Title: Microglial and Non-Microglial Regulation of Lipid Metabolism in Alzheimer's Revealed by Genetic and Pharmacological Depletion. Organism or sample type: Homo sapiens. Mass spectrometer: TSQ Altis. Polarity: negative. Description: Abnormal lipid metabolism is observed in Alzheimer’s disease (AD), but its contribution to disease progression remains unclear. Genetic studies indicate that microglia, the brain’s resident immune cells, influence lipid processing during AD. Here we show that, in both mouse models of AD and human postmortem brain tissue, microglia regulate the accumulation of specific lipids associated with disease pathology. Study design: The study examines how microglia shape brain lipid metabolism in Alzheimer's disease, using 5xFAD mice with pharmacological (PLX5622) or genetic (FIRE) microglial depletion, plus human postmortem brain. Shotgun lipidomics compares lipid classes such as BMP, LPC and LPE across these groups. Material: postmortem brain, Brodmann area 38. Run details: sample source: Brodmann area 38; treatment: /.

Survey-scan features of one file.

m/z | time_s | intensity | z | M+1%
648.4 | 25 | 6.6e4 | - | -
654.0 | 25 | 6.1e4 | - | -
965.1 | 25 | 5.9e4 | - | -
955.8 | 25 | 5.5e4 | 1 | 80
941.8 | 25 | 5.0e4 | - | -
948.9 | 25 | 4.5e4 | - | -
961.3 | 25 | 4.0e4 | - | -
946.1 | 25 | 3.9e4 | - | -
798.6 | 26 | 1.5e5 | - | -
630.1 | 26 | 8.1e4 | - | -
606.0 | 26 | 7.9e4 | - | -
881.4 | 26 | 7.1e4 | - | -
627.1 | 26 | 6.7e4 | - | -
831.5 | 26 | 6.7e4 | - | -
654.8 | 26 | 5.6e4 | - | -
895.0 | 26 | 5.3e4 | - | -
657.5 | 26 | 5.3e4 | - | -
660.9 | 26 | 5.2e4 | - | -
918.6 | 26 | 5.0e4 | - | -
921.8 | 26 | 4.7e4 | - | -
604.5 | 26 | 1.0e5 | - | -
620.9 | 26 | 9.7e4 | - | -
712.8 | 26 | 8.9e4 | - | -
638.3 | 26 | 7.5e4 | - | -
635.2 | 26 | 7.2e4 | - | -
613.2 | 26 | 7.2e4 | - | -
988.9 | 26 | 5.4e4 | - | -
900.3 | 26 | 5.1e4 | - | -
969.1 | 26 | 4.4e4 | - | -
991.9 | 26 | 3.8e4 | - | -
966.7 | 26 | 2.8e4 | - | -
731.5 | 27 | 8.3e4 | - | -
682.7 | 27 | 8.2e4 | - | -
623.1 | 27 | 7.3e4 | - | -
608.1 | 27 | 5.9e4 | - | -
912.4 | 27 | 5.8e4 | - | -
667.6 | 27 | 5.1e4 | - | -
924.2 | 27 | 4.9e4 | - | -
974.3 | 27 | 4.6e4 | - | -
736.4 | 28 | 1.4e5 | - | -
628.6 | 28 | 1.3e5 | - | -
802.8 | 28 | 9.1e4 | - | -
857.0 | 28 | 8.8e4 | - | -
691.3 | 28 | 7.5e4 | - | -
607.2 | 28 | 7.1e4 | - | -
642.4 | 28 | 6.8e4 | - | -
954.3 | 28 | 6.5e4 | - | -
645.8 | 28 | 6.4e4 | - | -
918.1 | 28 | 6.2e4 | - | -
946.8 | 28 | 6.2e4 | - | -
925.2 | 28 | 5.9e4 | - | -
908.2 | 28 | 5.6e4 | - | -
933.6 | 28 | 5.5e4 | - | -
967.3 | 28 | 5.1e4 | 1 | 97
986.9 | 28 | 4.3e4 | 1 | 70
942.8 | 28 | 4.3e4 | - | -
984.5 | 28 | 3.9e4 | - | -
950.1 | 28 | 3.4e4 | - | -
722.1 | 29 | 1.2e5 | - | -
785.4 | 29 | 1.0e5 | - | -
934.7 | 29 | 7.3e4 | - | -
706.6 | 29 | 7.1e4 | - | -
937.2 | 29 | 6.2e4 | - | -
830.9 | 29 | 4.8e4 | - | -
980.2 | 29 | 2.9e4 | - | -
614.7 | 30 | 8.5e4 | - | -
666.9 | 30 | 8.4e4 | - | -
669.0 | 30 | 7.2e4 | - | -
697.0 | 30 | 6.8e4 | - | -
634.2 | 30 | 6.2e4 | - | -
912.9 | 30 | 5.5e4 | - | -
625.7 | 30 | 5.3e4 | - | -
921.0 | 30 | 5.2e4 | - | -
948.4 | 30 | 4.6e4 | - | -
972.1 | 30 | 4.1e4 | - | -
640.5 | 30 | 4.0e4 | - | -
720.0 | 30 | 1.1e5 | - | -
704.5 | 30 | 7.3e4 | - | -
831.9 | 30 | 6.0e4 | - | -
976.2 | 30 | 5.9e4 | - | -
931.4 | 30 | 5.7e4 | - | -
954.7 | 30 | 5.1e4 | - | -
963.1 | 30 | 4.0e4 | - | -
957.3 | 30 | 4.0e4 | - | -
701.1 | 31 | 1.1e5 | 1 | 67
735.0 | 31 | 7.3e4 | - | -
654.6 | 31 | 6.5e4 | - | -
893.2 | 31 | 6.4e4 | - | -
940.7 | 31 | 4.4e4 | - | -
993.3 | 31 | 4.2e4 | - | -
952.9 | 31 | 4.1e4 | - | -
670.3 | 32 | 8.4e4 | - | -
681.9 | 32 | 7.4e4 | - | -
787.0 | 32 | 7.2e4 | - | -
977.7 | 32 | 7.0e4 | 1 | 69
855.6 | 32 | 6.8e4 | - | -
982.9 | 32 | 5.5e4 | - | -
854.9 | 32 | 5.4e4 | - | -
930.2 | 32 | 4.4e4 | - | -
973.3 | 32 | 4.3e4 | - | -
807.7 | 33 | 1.0e5 | - | -
860.3 | 33 | 7.3e4 | - | -
656.4 | 33 | 7.3e4 | - | -
674.3 | 33 | 7.2e4 | - | -
878.2 | 33 | 5.3e4 | - | -
981.2 | 33 | 4.9e4 | - | -
941.4 | 33 | 4.6e4 | - | -
730.2 | 34 | 8.6e4 | - | -
696.2 | 34 | 8.2e4 | - | -
672.1 | 34 | 8.2e4 | - | -
734.5 | 34 | 7.8e4 | - | -
612.8 | 34 | 7.3e4 | - | -
646.3 | 34 | 6.2e4 | - | -
667.9 | 34 | 5.6e4 | - | -
652.7 | 34 | 5.3e4 | - | -
891.0 | 34 | 4.8e4 | - | -
987.5 | 34 | 4.6e4 | - | -
985.9 | 34 | 4.3e4 | - | -
945.1 | 34 | 4.2e4 | - | -
714.8 | 34 | 1.0e5 | - | -
721.5 | 34 | 9.0e4 | - | -
703.4 | 34 | 6.9e4 | - | -
929.4 | 34 | 6.0e4 | - | -
922.7 | 34 | 5.1e4 | - | -
882.2 | 34 | 4.9e4 | - | -
653.6 | 34 | 4.4e4 | - | -
967.8 | 34 | 3.0e4 | - | -
675.2 | 35 | 9.5e4 | - | -
705.0 | 35 | 8.2e4 | - | -
879.6 | 35 | 5.6e4 | - | -
818.6 | 36 | 1.7e5 | - | -
629.1 | 36 | 9.5e4 | - | -
651.6 | 36 | 7.3e4 | - | -
976.8 | 36 | 7.1e4 | - | -
617.7 | 36 | 5.9e4 | - | -
892.7 | 36 | 5.4e4 | - | -
951.8 | 36 | 4.6e4 | - | -
927.0 | 36 | 4.6e4 | - | -
724.9 | 37 | 1.1e5 | - | -
814.6 | 37 | 9.6e4 | 1 | 78
941.7 | 37 | 6.3e4 | - | -
904.7 | 37 | 5.7e4 | - | -
918.4 | 37 | 5.4e4 | - | -
991.4 | 37 | 5.3e4 | 1 | 70
965.4 | 37 | 5.0e4 | - | -
970.8 | 37 | 4.7e4 | - | -
865.1 | 37 | 4.5e4 | - | -
959.0 | 37 | 4.1e4 | - | -
955.2 | 37 | 3.8e4 | - | -
700.7 | 38 | 1.7e5 | - | -
661.2 | 38 | 8.4e4 | - | -
655.8 | 38 | 7.0e4 | - | -
672.4 | 38 | 6.4e4 | - | -
902.9 | 38 | 6.2e4 | - | -
988.7 | 38 | 5.9e4 | - | -
867.2 | 38 | 5.2e4 | - | -
975.6 | 38 | 5.0e4 | - | -
930.7 | 38 | 4.9e4 | - | -
939.0 | 38 | 4.4e4 | - | -
926.0 | 38 | 4.0e4 | - | -
923.2 | 38 | 3.8e4 | - | -
850.5 | 38 | 1.4e5 | - | -
610.2 | 38 | 7.7e4 | - | -
932.8 | 38 | 7.0e4 | - | -
673.8 | 38 | 5.7e4 | - | -
950.7 | 38 | 5.6e4 | - | -
949.1 | 38 | 4.8e4 | - | -
990.0 | 38 | 3.7e4 | - | -
859.9 | 38 | 3.7e4 | - | -
972.8 | 38 | 3.4e4 | - | -
624.8 | 39 | 7.9e4 | - | -
733.6 | 39 | 7.0e4 | - | -
638.6 | 39 | 6.6e4 | - | -
620.6 | 39 | 6.5e4 | - | -
871.0 | 39 | 5.2e4 | - | -
931.9 | 39 | 5.0e4 | - | -
955.8 | 39 | 3.9e4 | - | -
731.3 | 40 | 9.1e4 | - | -
816.1 | 40 | 8.6e4 | - | -
854.5 | 40 | 8.5e4 | - | -
612.8 | 40 | 7.2e4 | - | -
905.2 | 40 | 6.8e4 | - | -
676.7 | 40 | 6.8e4 | - | -
676.0 | 40 | 6.7e4 | - | -
972.1 | 40 | 5.9e4 | - | -
877.8 | 40 | 5.8e4 | - | -
637.7 | 40 | 5.7e4 | - | -
622.3 | 40 | 5.4e4 | - | -
663.5 | 40 | 5.0e4 | - | -
992.1 | 40 | 4.7e4 | - | -
963.0 | 40 | 4.3e4 | - | -
984.9 | 40 | 3.6e4 | - | -
895.9 | 40 | 3.5e4 | - | -
628.7 | 41 | 1.1e5 | - | -
699.7 | 41 | 9.7e4 | - | -
735.8 | 41 | 9.2e4 | - | -
697.8 | 41 | 8.3e4 | - | -
680.7 | 41 | 6.6e4 | - | -
908.7 | 41 | 6.1e4 | - | -
998.9 | 41 | 5.5e4 | - | -
